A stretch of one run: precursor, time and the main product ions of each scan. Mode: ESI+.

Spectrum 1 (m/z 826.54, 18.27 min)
mz,intensity
509.66,41
523.56,462
535.67,136
537.61,999
549.68,200
551.69,265
553.60,48
563.74,84
565.68,104

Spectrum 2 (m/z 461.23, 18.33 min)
mz,intensity
159.05,273
167.05,68
175.10,82
199.02,110
217.12,958
235.10,154
281.14,78
321.26,77
339.14,999

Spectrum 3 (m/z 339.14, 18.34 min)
mz,intensity
159.05,147
174.98,48
189.18,47
199.14,146
217.08,999
321.24,209

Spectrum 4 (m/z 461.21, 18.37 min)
mz,intensity
159.09,270
167.09,58
175.00,80
189.14,41
199.08,104
217.10,896
235.10,155
281.21,71
321.27,73
339.25,999

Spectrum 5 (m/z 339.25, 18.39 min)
mz,intensity
158.97,150
175.01,65
189.16,46
199.15,151
217.09,999
321.14,192

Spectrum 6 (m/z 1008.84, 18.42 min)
mz,intensity
443.42,84
449.42,484
513.50,64
515.47,97
595.64,79
603.64,76
621.62,410
639.55,889
657.54,999
727.58,515
923.70,754
941.23,66
941.84,837
959.80,104

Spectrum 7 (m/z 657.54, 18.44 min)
mz,intensity
371.53,59
389.46,59
411.43,46
425.55,45
429.40,129
443.44,115
449.42,155
577.74,41
603.52,41
613.69,106
621.67,135
639.59,999

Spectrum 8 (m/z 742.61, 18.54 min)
mz,intensity
449.31,161
461.44,53
639.50,126
657.50,797
675.50,999

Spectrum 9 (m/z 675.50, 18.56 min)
mz,intensity
265.24,43
405.30,49
449.39,125
461.42,112
515.47,76
621.50,109
639.60,320
657.59,999

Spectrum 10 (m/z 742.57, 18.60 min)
mz,intensity
449.31,170
461.47,68
639.54,132
657.58,772
675.50,999

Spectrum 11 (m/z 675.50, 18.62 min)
mz,intensity
265.20,50
449.41,118
461.46,98
515.47,92
621.60,115
639.63,324
657.53,999

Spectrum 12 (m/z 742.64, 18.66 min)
mz,intensity
449.34,155
461.48,53
639.57,135
657.55,705
675.50,999

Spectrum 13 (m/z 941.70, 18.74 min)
mz,intensity
479.56,46
497.47,53
621.78,86
639.55,157
657.65,49
727.68,354
758.04,53
923.73,999

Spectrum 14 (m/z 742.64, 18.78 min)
mz,intensity
449.35,133
461.37,46
639.59,93
657.48,718
675.58,999
689.46,40

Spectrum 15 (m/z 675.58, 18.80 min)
mz,intensity
265.14,43
405.41,42
449.37,107
461.47,69
515.50,75
621.62,117
639.54,315
657.55,999

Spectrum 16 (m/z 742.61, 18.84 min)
mz,intensity
449.34,117
461.43,42
639.58,99
657.49,718
675.48,999

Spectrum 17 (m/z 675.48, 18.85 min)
mz,intensity
265.19,46
449.43,96
461.43,60
515.47,71
621.59,123
639.59,303
657.50,999

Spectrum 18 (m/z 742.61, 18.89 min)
mz,intensity
449.40,111
639.55,96
657.50,627
675.47,999

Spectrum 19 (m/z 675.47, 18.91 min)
mz,intensity
265.23,41
405.26,47
449.35,108
461.41,66
515.39,79
621.57,112
639.60,336
657.53,999

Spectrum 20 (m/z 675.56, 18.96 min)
mz,intensity
405.40,49
449.39,124
461.47,59
515.44,72
603.68,41
621.58,144
639.60,318
657.57,999

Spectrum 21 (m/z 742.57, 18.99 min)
mz,intensity
449.33,102
639.51,97
657.51,593
675.51,999

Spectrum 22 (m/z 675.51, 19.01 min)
mz,intensity
265.20,55
405.39,47
449.38,120
461.36,63
515.39,80
621.56,112
639.60,339
657.61,999

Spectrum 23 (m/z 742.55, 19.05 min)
mz,intensity
449.42,105
639.56,99
657.58,574
675.47,999

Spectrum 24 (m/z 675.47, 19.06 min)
mz,intensity
265.13,59
405.46,58
449.40,105
461.35,78
515.52,63
621.65,143
639.47,281
657.61,999

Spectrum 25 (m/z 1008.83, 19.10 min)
mz,intensity
429.42,70
443.45,79
449.42,425
515.43,71
595.59,54
603.60,65
621.54,413
639.53,791
657.62,999
671.57,60
727.61,501
923.71,655
941.69,876
959.72,100

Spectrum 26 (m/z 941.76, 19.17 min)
mz,intensity
425.48,57
443.35,86
497.51,59
515.55,42
621.46,116
639.75,196
657.68,77
727.61,396
923.81,999

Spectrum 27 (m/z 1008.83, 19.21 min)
mz,intensity
429.36,65
443.41,68
449.33,463
515.39,88
531.55,60
595.63,53
603.61,83
621.56,421
639.53,840
657.53,999
727.60,519
923.71,748
941.77,931
959.78,101

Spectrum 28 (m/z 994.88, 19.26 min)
mz,intensity
429.37,61
431.38,55
443.45,66
449.34,428
515.39,87
531.47,57
603.62,68
621.55,363
639.53,809
657.52,999
713.59,453
909.68,583
927.76,878
945.80,87

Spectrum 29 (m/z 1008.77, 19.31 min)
mz,intensity
389.27,56
429.41,56
443.45,77
449.33,477
515.38,78
531.38,62
603.59,72
621.52,400
639.52,783
657.55,999
727.67,488
923.70,677
941.71,893
959.74,107

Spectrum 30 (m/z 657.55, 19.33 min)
mz,intensity
425.36,53
429.36,79
443.41,52
449.36,100
513.52,130
515.46,47
531.41,51
545.40,47
577.54,40
613.60,63
621.61,140
639.62,999

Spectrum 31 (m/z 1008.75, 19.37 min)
mz,intensity
429.50,71
443.48,60
449.34,461
497.42,57
515.41,96
531.56,55
595.62,59
621.60,410
639.54,807
657.51,999
727.60,460
923.71,634
941.76,902
959.66,120

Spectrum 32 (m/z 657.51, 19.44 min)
mz,intensity
273.28,48
279.17,46
367.19,43
429.38,74
443.51,173
449.43,100
451.45,51
469.60,66
487.49,41
595.63,78
603.41,57
613.71,79
621.48,195
639.63,999

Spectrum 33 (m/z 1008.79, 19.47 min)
mz,intensity
425.46,54
429.43,56
431.43,67
443.44,71
449.32,428
515.46,81
603.48,68
621.55,373
639.51,848
657.54,999
727.69,511
923.70,661
941.75,913
959.82,115

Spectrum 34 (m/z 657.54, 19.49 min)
mz,intensity
329.46,48
439.53,44
443.56,58
449.26,129
469.42,64
471.14,46
485.52,43
513.29,55
515.44,52
595.53,56
621.55,109
639.62,999

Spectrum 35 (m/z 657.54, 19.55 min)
mz,intensity
429.39,98
443.57,70
449.40,123
469.40,65
531.45,48
595.63,52
621.66,212
639.54,999

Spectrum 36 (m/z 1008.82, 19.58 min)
mz,intensity
429.45,66
431.38,62
449.41,392
515.47,86
531.41,64
595.50,62
603.55,60
621.57,472
639.48,841
657.55,999
727.66,516
923.70,680
941.74,893
959.80,85

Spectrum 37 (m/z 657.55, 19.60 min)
mz,intensity
227.14,40
425.52,70
443.39,104
449.39,117
453.39,73
513.49,53
559.60,40
597.49,43
613.66,103
621.64,177
639.63,999

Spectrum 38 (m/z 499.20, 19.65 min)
mz,intensity
156.97,101
173.08,82
175.02,84
197.15,152
215.08,999
233.15,116
279.16,147
295.24,118
335.20,290
337.25,499
355.20,137
377.26,83
397.20,490
439.25,253

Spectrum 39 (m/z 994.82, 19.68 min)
mz,intensity
331.32,57
431.43,75
443.47,72
449.41,476
515.50,84
531.44,55
595.59,50
621.51,374
639.61,822
657.53,999
713.58,445
909.72,650
927.76,916
945.80,99

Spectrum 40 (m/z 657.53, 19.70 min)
mz,intensity
369.37,78
389.29,82
425.47,107
429.60,81
443.44,104
449.41,127
469.55,49
513.44,110
515.35,72
595.60,121
603.70,56
613.54,72
621.62,181
639.61,999

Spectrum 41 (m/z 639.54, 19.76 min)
mz,intensity
193.01,63
289.17,72
331.31,94
369.39,87
403.24,61
425.62,59
433.48,107
451.47,63
469.45,102
547.49,62
577.58,102
595.67,188
603.56,190
621.66,999

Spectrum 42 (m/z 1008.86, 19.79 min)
mz,intensity
431.39,60
443.33,86
449.40,481
515.37,84
595.64,55
603.47,57
621.55,430
639.60,918
657.61,999
671.51,58
727.60,498
923.74,728
941.69,813
959.65,78

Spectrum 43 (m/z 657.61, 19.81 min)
mz,intensity
207.23,54
329.16,64
429.56,44
443.54,147
449.31,78
451.62,44
463.44,62
531.51,55
595.60,60
603.62,53
613.96,96
621.52,150
639.55,999

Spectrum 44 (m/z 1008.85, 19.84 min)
mz,intensity
425.44,64
429.40,87
449.42,494
513.47,66
515.39,135
531.44,74
621.59,443
639.50,889
657.52,996
671.63,75
727.64,519
923.75,637
941.70,999
959.73,110

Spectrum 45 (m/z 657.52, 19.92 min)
mz,intensity
205.16,46
371.46,47
425.45,46
429.38,89
443.41,108
449.29,61
469.52,56
513.28,67
577.53,52
595.66,57
613.57,52
621.49,192
639.01,82
639.64,999

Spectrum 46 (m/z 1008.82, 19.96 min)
mz,intensity
431.39,64
443.48,77
449.43,402
515.41,109
531.41,69
595.64,59
621.59,419
639.55,838
657.59,999
671.61,62
727.63,460
923.79,670
941.70,806
959.85,133

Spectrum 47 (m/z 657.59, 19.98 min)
mz,intensity
213.27,60
305.46,57
429.33,84
443.47,154
445.50,58
449.42,78
451.44,94
495.51,74
513.39,113
577.58,94
595.69,77
613.56,72
621.59,111
639.55,999

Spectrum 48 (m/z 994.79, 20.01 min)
mz,intensity
425.38,69
431.40,67
443.41,82
449.40,517
531.38,67
595.64,91
603.65,70
621.51,444
639.64,802
657.53,999
713.67,447
909.82,709
927.66,889
945.76,69

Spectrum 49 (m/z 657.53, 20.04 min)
mz,intensity
301.33,41
363.35,56
427.27,63
443.52,54
449.50,225
469.69,58
531.32,58
595.37,87
613.68,81
621.63,205
639.56,999

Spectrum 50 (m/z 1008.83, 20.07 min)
mz,intensity
443.44,97
449.39,445
515.44,80
595.58,70
603.54,66
621.59,462
639.61,853
657.55,999
671.64,74
727.63,516
923.29,65
923.89,607
941.73,928
959.71,115

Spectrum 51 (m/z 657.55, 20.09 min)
mz,intensity
291.15,74
329.34,104
387.38,88
411.44,148
427.33,84
429.42,74
443.61,113
555.53,68
567.71,68
595.62,105
603.81,66
613.53,120
621.70,109
639.60,999

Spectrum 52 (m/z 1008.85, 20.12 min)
mz,intensity
429.50,60
443.48,58
449.41,455
515.36,82
531.41,66
603.49,66
621.60,393
639.54,819
657.55,999
671.63,83
727.58,478
923.73,718
941.78,978
959.78,104

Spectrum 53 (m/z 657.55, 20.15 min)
mz,intensity
227.12,47
259.09,56
309.26,47
387.27,54
389.57,49
425.32,77
429.49,67
443.48,165
449.21,110
451.58,146
487.51,51
613.61,54
621.71,99
639.66,999

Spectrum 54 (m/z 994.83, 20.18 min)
mz,intensity
443.28,68
449.40,576
515.35,85
531.46,60
577.61,58
603.63,73
621.62,400
639.53,822
657.53,999
713.58,446
909.72,706
927.16,73
927.77,816
945.71,99

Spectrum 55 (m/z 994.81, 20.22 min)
mz,intensity
331.23,53
425.48,52
443.39,58
449.30,549
515.39,80
595.50,68
603.46,50
621.64,442
639.55,747
657.56,999
713.58,466
909.68,625
927.73,845
945.68,66

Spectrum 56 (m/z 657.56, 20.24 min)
mz,intensity
329.37,46
387.27,47
425.36,71
429.47,47
443.46,53
449.35,79
469.59,45
513.52,60
515.27,46
531.48,67
613.59,137
621.64,107
639.57,999

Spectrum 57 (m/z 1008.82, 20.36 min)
mz,intensity
431.41,76
443.44,68
449.35,437
515.42,71
595.69,71
603.53,64
615.49,66
621.62,375
639.54,835
657.53,999
727.68,407
923.71,673
941.77,797
959.73,124

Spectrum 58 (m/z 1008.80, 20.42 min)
mz,intensity
431.44,64
443.48,71
449.32,544
515.36,59
531.34,99
603.60,83
621.61,436
639.61,804
657.65,999
671.59,65
727.59,500
923.82,667
941.78,875
959.76,105

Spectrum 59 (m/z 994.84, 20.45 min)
mz,intensity
429.51,78
443.50,63
449.38,484
531.29,63
595.51,62
603.58,69
621.62,438
639.59,840
657.62,999
713.69,469
909.74,648
927.17,53
927.78,844
945.78,118

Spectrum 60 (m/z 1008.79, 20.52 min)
mz,intensity
331.28,95
429.52,65
443.35,90
449.35,471
515.52,67
531.43,78
621.59,441
639.63,836
657.51,999
727.73,500
745.66,68
923.83,682
941.68,976
959.80,119

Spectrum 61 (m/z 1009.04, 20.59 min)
mz,intensity
387.36,49
425.60,51
429.47,78
443.39,72
449.36,509
513.48,61
621.49,499
639.53,771
657.61,999
671.66,94
727.61,501
923.73,762
941.68,876
959.78,75

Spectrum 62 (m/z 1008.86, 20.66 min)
mz,intensity
413.38,66
443.47,115
449.40,456
515.55,110
531.39,72
603.56,71
621.56,401
639.55,702
657.62,999
671.56,112
727.62,493
923.70,675
941.76,848
959.79,82

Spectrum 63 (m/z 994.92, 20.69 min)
mz,intensity
429.43,61
431.35,91
443.45,105
449.32,545
515.45,97
531.50,70
603.65,72
621.65,386
639.61,882
657.51,999
713.71,514
909.73,741
927.74,800
945.81,128

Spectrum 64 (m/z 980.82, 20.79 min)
mz,intensity
429.40,68
431.33,73
449.41,522
497.55,59
531.43,65
603.53,63
621.62,456
639.59,851
657.63,999
699.56,422
877.81,68
895.71,695
913.68,900
931.79,115

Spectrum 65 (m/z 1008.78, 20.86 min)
mz,intensity
429.55,92
443.31,66
449.44,616
515.49,97
595.49,81
621.67,375
639.54,999
653.62,71
657.59,864
671.58,66
727.60,576
923.79,740
941.79,835
959.77,137

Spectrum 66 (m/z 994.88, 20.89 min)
mz,intensity
443.44,86
449.45,468
515.27,82
531.32,52
595.69,54
601.39,56
603.59,89
621.64,424
639.49,736
657.59,999
713.61,590
909.76,793
927.69,902
945.66,112

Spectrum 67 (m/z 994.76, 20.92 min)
mz,intensity
331.33,54
449.43,393
469.33,72
515.36,126
531.29,75
603.59,56
621.59,366
639.58,648
657.54,999
671.60,109
713.58,422
909.81,639
927.68,976
945.67,120

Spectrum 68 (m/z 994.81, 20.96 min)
mz,intensity
413.31,52
425.57,54
443.57,47
449.44,429
497.50,54
601.42,51
621.58,422
639.61,862
657.62,999
671.71,59
713.60,366
909.76,649
927.78,812
945.62,67

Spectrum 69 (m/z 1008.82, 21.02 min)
mz,intensity
389.47,54
425.50,59
449.41,490
515.33,93
531.38,90
603.57,90
621.55,377
639.59,944
657.63,999
671.57,93
727.66,463
923.72,758
941.70,735
959.78,83

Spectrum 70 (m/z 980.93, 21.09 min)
mz,intensity
331.21,112
405.30,86
429.43,143
431.31,81
443.37,112
449.37,600
531.22,138
621.51,451
639.59,828
657.59,999
699.60,568
895.75,751
913.63,950
931.89,99

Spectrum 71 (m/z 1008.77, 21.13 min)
mz,intensity
331.51,79
413.40,80
425.48,51
443.52,83
449.33,581
515.35,59
595.58,65
621.60,414
639.63,730
657.57,999
727.63,558
923.78,621
941.74,795
959.82,71

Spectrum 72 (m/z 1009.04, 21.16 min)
mz,intensity
405.39,57
443.48,72
449.43,454
513.58,58
515.31,57
531.53,92
595.73,54
621.69,263
639.52,775
657.60,999
671.67,77
727.73,364
923.76,535
941.74,726

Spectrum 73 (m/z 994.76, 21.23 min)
mz,intensity
331.23,86
429.38,73
431.32,66
443.32,85
449.42,493
497.49,80
515.30,71
621.65,398
639.55,816
657.64,999
671.50,70
713.66,569
909.84,642
927.63,959

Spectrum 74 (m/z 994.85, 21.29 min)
mz,intensity
387.44,62
431.48,64
449.45,395
513.38,78
515.35,83
601.12,73
621.60,400
639.58,827
657.09,161
657.70,852
713.74,478
909.74,670
927.64,999
945.93,81

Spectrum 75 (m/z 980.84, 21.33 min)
mz,intensity
315.16,110
431.37,105
443.48,129
449.38,783
513.44,117
515.30,95
531.40,90
621.72,561
639.65,999
657.65,975
699.58,304
895.74,726
913.70,827
931.72,119

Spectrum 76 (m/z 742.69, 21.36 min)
mz,intensity
349.22,48
449.43,314
461.33,99
621.58,89
639.51,168
657.62,999
675.45,526

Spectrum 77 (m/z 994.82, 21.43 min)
mz,intensity
425.29,71
429.46,102
431.30,94
443.35,116
449.49,357
513.50,66
621.50,444
639.64,999
657.05,103
657.70,931
713.47,344
909.71,692
927.58,937
946.04,62

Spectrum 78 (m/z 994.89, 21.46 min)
mz,intensity
411.37,62
431.26,106
443.44,104
449.44,495
515.49,84
531.34,76
621.62,285
639.55,999
657.60,825
713.61,469
909.25,60
909.89,636
927.73,823
945.75,58

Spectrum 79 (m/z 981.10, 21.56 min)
mz,intensity
425.50,69
429.58,67
431.40,131
449.29,355
515.39,99
621.64,530
622.37,136
639.56,748
657.59,999
658.64,77
699.62,516
877.73,75
895.71,582
913.68,981

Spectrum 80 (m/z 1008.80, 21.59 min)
mz,intensity
325.33,106
331.06,90
367.14,102
413.47,107
449.41,497
515.68,77
595.69,110
621.61,218
639.56,861
657.63,999
727.68,493
905.75,122
923.73,718
941.66,550

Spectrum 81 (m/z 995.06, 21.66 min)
mz,intensity
331.44,106
413.34,82
421.37,53
449.40,511
481.29,52
531.15,66
603.58,80
621.59,430
639.54,865
657.65,999
713.63,441
909.73,760
927.69,523
945.70,55

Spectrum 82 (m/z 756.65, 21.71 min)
mz,intensity
407.32,77
447.35,125
461.41,96
463.40,119
653.64,97
671.67,999
689.52,678
707.62,45

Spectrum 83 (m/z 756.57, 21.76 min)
mz,intensity
407.20,48
447.39,186
461.32,85
463.28,72
653.42,118
671.60,999
689.43,863
707.69,87

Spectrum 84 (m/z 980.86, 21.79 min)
mz,intensity
423.57,62
431.54,95
443.52,147
449.30,430
515.37,113
577.34,62
603.69,93
621.57,391
639.55,858
657.47,999
699.76,505
877.75,60
895.77,562
913.66,819

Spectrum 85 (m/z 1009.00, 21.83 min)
mz,intensity
429.56,68
449.42,289
469.60,129
477.28,75
537.37,80
603.26,83
621.65,430
639.55,977
657.55,999
727.71,448
905.96,78
923.74,606
941.81,849
959.73,69

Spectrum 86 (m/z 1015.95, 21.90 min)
mz,intensity
745.73,113
965.88,169
966.89,118
971.87,416
972.85,206
983.79,287
984.86,98
997.84,999
998.86,277

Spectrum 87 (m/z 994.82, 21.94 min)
mz,intensity
327.19,111
393.16,73
429.46,95
449.40,309
515.44,86
595.88,106
621.52,415
639.55,860
657.56,999
713.66,429
909.75,832
927.21,103
927.89,967
945.77,151

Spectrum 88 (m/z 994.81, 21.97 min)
mz,intensity
429.48,171
449.32,396
451.42,103
515.37,130
531.37,98
595.55,98
621.74,308
639.60,884
657.60,999
713.52,311
891.80,96
909.76,680
927.69,792
928.30,128

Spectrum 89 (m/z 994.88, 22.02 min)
mz,intensity
331.37,82
433.57,71
449.48,347
451.40,89
531.43,67
577.66,74
601.37,86
621.50,436
639.57,999
657.54,899
713.50,411
891.98,69
909.56,498
927.84,596

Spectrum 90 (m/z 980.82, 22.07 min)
mz,intensity
309.35,77
395.37,77
449.33,300
451.53,76
531.38,157
603.56,86
621.56,283
639.54,886
657.61,999
699.58,364
877.87,83
895.70,318
913.19,184
913.85,416

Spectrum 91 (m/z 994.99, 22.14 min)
mz,intensity
331.22,96
449.40,222
455.35,86
513.39,103
515.52,109
577.61,56
603.43,63
621.52,498
639.60,587
657.49,999
713.66,343
909.65,490
927.72,587
945.54,111

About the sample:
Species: Celastrus orbiculatus
Acquired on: Thermo LTQ
Study: 20200424 Celastrace orbiculatus CBNU
Tags: Dihydroagarofuran
